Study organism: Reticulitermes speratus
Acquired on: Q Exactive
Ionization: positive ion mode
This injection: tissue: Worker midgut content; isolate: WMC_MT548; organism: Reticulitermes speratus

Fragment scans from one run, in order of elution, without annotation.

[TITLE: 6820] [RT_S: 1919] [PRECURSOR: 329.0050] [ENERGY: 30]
#M/Z,Relative
98.985,1000
184.970,178
159.042,123
174.992,111
227.017,79
90.977,42
176.989,31
125.884,26
297.808,25
END

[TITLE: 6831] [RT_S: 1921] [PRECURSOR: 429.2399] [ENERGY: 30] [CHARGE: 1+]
#M/Z,Relative
203.128,1000
327.080,855
310.671,826
89.122,688
66.939,609
50.922,575
END

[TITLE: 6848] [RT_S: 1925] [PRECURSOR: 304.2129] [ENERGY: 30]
#M/Z,Relative
111.118,1000
69.071,278
112.121,77
199.170,75
END

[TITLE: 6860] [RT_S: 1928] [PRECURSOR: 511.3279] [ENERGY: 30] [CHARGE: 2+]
#M/Z,Relative
89.061,1000
133.086,744
177.113,280
91.593,251
87.045,225
80.055,116
73.029,114
102.068,83
283.176,83
550.854,80
216.385,74
360.332,73
348.777,73
155.098,72
107.070,71
966.460,69
158.903,66
87.809,64
END

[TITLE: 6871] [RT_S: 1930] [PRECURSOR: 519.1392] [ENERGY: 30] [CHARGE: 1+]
#M/Z,Relative
299.062,1000
167.056,441
91.058,256
344.976,253
300.063,246
209.102,133
281.052,133
149.046,128
359.031,114
73.048,110
239.096,98
299.094,80
341.111,75
345.976,72
415.036,61
225.042,59
133.105,56
133.086,52
END

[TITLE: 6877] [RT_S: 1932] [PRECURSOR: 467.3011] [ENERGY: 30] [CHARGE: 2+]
#M/Z,Relative
89.061,1000
133.086,866
177.112,270
149.118,147
87.045,139
80.055,103
102.068,100
73.029,93
107.071,83
199.126,81
124.081,76
155.100,67
221.138,64
91.594,63
155.601,57
146.094,57
131.071,55
134.090,44
END

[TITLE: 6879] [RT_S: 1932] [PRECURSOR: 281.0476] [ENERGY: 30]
#M/Z,Relative
150.027,1000
149.024,957
135.946,839
90.978,613
153.957,577
177.993,385
179.001,352
221.048,341
118.943,300
239.096,291
160.991,214
196.003,181
136.954,167
162.970,144
57.071,137
151.031,120
205.016,110
185.774,109
END

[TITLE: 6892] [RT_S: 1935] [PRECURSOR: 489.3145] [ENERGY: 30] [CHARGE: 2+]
#M/Z,Relative
89.061,1000
133.086,814
177.113,298
87.045,215
91.594,129
73.029,115
80.055,114
149.118,111
102.068,108
327.254,97
124.081,97
155.099,74
131.071,74
221.139,62
107.071,59
199.126,53
73.065,53
164.104,46
END

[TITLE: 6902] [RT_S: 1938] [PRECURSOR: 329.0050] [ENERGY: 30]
#M/Z,Relative
98.985,1000
184.970,176
159.042,130
174.993,97
227.017,81
90.977,34
176.990,29
194.898,26
209.761,25
177.915,22
85.070,20
END

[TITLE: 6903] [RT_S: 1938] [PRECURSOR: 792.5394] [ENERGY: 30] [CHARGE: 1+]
#M/Z,Relative
493.387,1000
109.102,754
67.055,505
171.066,457
83.086,382
81.070,371
484.986,365
121.102,359
669.219,350
95.086,331
146.983,300
326.901,299
72.880,297
END

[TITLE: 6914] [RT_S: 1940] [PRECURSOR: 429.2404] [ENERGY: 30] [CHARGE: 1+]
#M/Z,Relative
368.391,1000
327.079,788
331.224,573
159.867,551
83.926,502
END

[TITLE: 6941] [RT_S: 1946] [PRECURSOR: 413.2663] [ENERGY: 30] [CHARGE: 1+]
#M/Z,Relative
269.014,1000
311.061,712
251.003,663
334.849,324
END

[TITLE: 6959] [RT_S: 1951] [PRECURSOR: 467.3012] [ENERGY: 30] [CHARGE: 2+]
#M/Z,Relative
89.061,1000
133.086,891
177.112,253
87.045,147
149.118,121
80.056,117
91.592,110
73.029,105
102.068,85
124.081,81
155.100,72
221.139,67
199.126,61
134.089,56
146.094,54
107.072,45
90.064,43
164.105,39
END

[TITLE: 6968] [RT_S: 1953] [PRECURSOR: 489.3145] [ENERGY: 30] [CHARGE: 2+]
#M/Z,Relative
89.061,1000
133.086,785
177.113,214
87.045,141
149.118,139
91.591,100
80.055,90
124.081,76
327.254,74
91.597,69
199.126,67
102.068,63
73.030,58
175.096,57
328.257,56
134.089,48
283.173,46
155.099,44
END

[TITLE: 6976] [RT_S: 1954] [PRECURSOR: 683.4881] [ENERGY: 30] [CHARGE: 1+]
#M/Z,Relative
163.988,1000
359.029,757
145.977,443
91.058,349
167.056,345
605.267,313
51.073,229
END

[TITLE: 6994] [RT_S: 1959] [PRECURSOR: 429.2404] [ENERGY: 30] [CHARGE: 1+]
#M/Z,Relative
422.817,1000
90.977,962
391.000,878
203.127,833
148.905,802
74.976,765
50.906,622
END

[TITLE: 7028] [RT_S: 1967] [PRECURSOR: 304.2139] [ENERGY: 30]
#M/Z,Relative
111.117,1000
69.071,271
112.121,84
199.170,72
71.050,21
END

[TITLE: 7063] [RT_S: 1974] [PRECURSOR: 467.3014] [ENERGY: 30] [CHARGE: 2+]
#M/Z,Relative
89.061,1000
133.086,986
177.113,434
87.045,187
149.117,145
102.068,129
91.592,129
124.081,103
199.126,89
73.029,87
80.055,76
221.138,67
155.100,53
107.071,52
283.175,46
146.093,45
628.781,38
726.356,37
END

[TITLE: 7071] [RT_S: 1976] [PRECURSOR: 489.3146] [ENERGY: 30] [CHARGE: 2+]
#M/Z,Relative
89.061,1000
133.086,968
177.113,360
87.045,151
102.068,134
91.591,129
327.253,126
149.118,118
80.055,110
155.099,87
73.029,84
131.071,78
221.140,72
146.095,64
107.071,61
199.126,60
134.089,60
178.115,59
END

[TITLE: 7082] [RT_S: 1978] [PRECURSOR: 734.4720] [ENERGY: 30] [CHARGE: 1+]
#M/Z,Relative
184.074,1000
734.468,366
167.980,201
185.078,165
452.221,103
185.991,83
186.080,77
327.228,72
486.218,66
278.059,65
266.184,64
422.494,60
176.096,57
242.218,56
67.018,52
END

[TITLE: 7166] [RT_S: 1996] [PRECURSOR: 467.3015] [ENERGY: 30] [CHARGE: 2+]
#M/Z,Relative
89.061,1000
133.086,915
177.113,303
87.045,171
102.068,127
149.118,120
91.590,91
73.029,87
221.139,86
124.081,82
155.100,80
91.596,79
80.055,77
134.089,76
107.071,60
131.071,57
73.066,51
146.094,47
END

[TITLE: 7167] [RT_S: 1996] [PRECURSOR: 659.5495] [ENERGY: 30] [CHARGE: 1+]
#M/Z,Relative
250.253,1000
516.514,791
517.519,635
308.296,371
534.523,299
251.256,263
535.526,249
95.086,231
487.172,174
81.071,161
83.086,150
524.356,134
156.017,134
453.524,126
74.038,111
END

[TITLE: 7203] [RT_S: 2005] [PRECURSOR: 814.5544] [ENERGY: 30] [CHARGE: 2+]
#M/Z,Relative
623.502,1000
146.982,828
162.956,542
763.468,517
747.494,484
806.570,413
624.505,411
601.521,409
822.546,238
807.578,205
748.497,197
764.481,188
602.522,188
184.074,182
823.547,137
639.478,98
504.346,93
625.511,90
END

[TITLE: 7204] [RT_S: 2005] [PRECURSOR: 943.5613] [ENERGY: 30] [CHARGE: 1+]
#M/Z,Relative
301.002,1000
86.097,735
504.345,512
343.050,507
146.982,408
502.332,395
184.075,317
104.108,255
505.349,178
623.500,159
125.000,141
503.333,124
163.016,119
601.522,114
71.074,110
335.165,109
624.508,107
838.503,91
END

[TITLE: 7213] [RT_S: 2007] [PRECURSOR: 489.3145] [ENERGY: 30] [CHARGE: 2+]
#M/Z,Relative
89.061,1000
133.086,765
177.112,259
80.055,150
91.596,141
91.590,132
87.045,128
327.253,110
124.081,104
73.029,104
102.068,89
149.118,84
221.140,81
90.064,76
584.672,43
107.071,43
736.916,41
474.609,39
END

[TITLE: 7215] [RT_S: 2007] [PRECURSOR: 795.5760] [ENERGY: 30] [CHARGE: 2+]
#M/Z,Relative
184.074,1000
623.502,205
146.982,176
747.495,99
806.570,95
624.506,82
601.520,74
807.572,51
185.078,42
748.497,40
504.347,35
125.000,33
784.592,32
602.523,30
502.331,28
END

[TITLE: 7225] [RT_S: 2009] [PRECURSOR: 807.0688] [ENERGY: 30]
#M/Z,Relative
146.982,1000
623.502,302
86.097,278
624.506,169
601.520,111
602.523,69
95.086,65
81.071,51
747.497,51
109.102,39
67.055,34
71.074,33
69.071,30
83.086,27
467.255,27
748.491,26
265.253,25
147.986,24
END

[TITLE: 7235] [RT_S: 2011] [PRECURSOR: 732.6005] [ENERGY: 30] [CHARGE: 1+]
#M/Z,Relative
184.074,1000
185.077,244
186.079,124
86.097,84
125.000,44
348.862,28
105.973,24
354.238,22
308.324,22
272.887,21
76.102,20
311.265,20
END

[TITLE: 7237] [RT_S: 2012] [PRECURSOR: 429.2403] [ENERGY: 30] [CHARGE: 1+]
#M/Z,Relative
327.081,1000
232.898,837
160.109,827
344.381,749
117.944,649
142.113,646
END

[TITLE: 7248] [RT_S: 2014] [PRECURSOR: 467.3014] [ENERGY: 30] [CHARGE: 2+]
#M/Z,Relative
89.061,1000
133.087,729
177.113,346
91.591,161
87.045,149
149.118,143
73.029,110
102.068,104
80.055,79
221.139,77
155.100,76
124.081,70
107.071,70
199.126,52
131.071,45
164.104,43
283.174,39
930.574,38
END
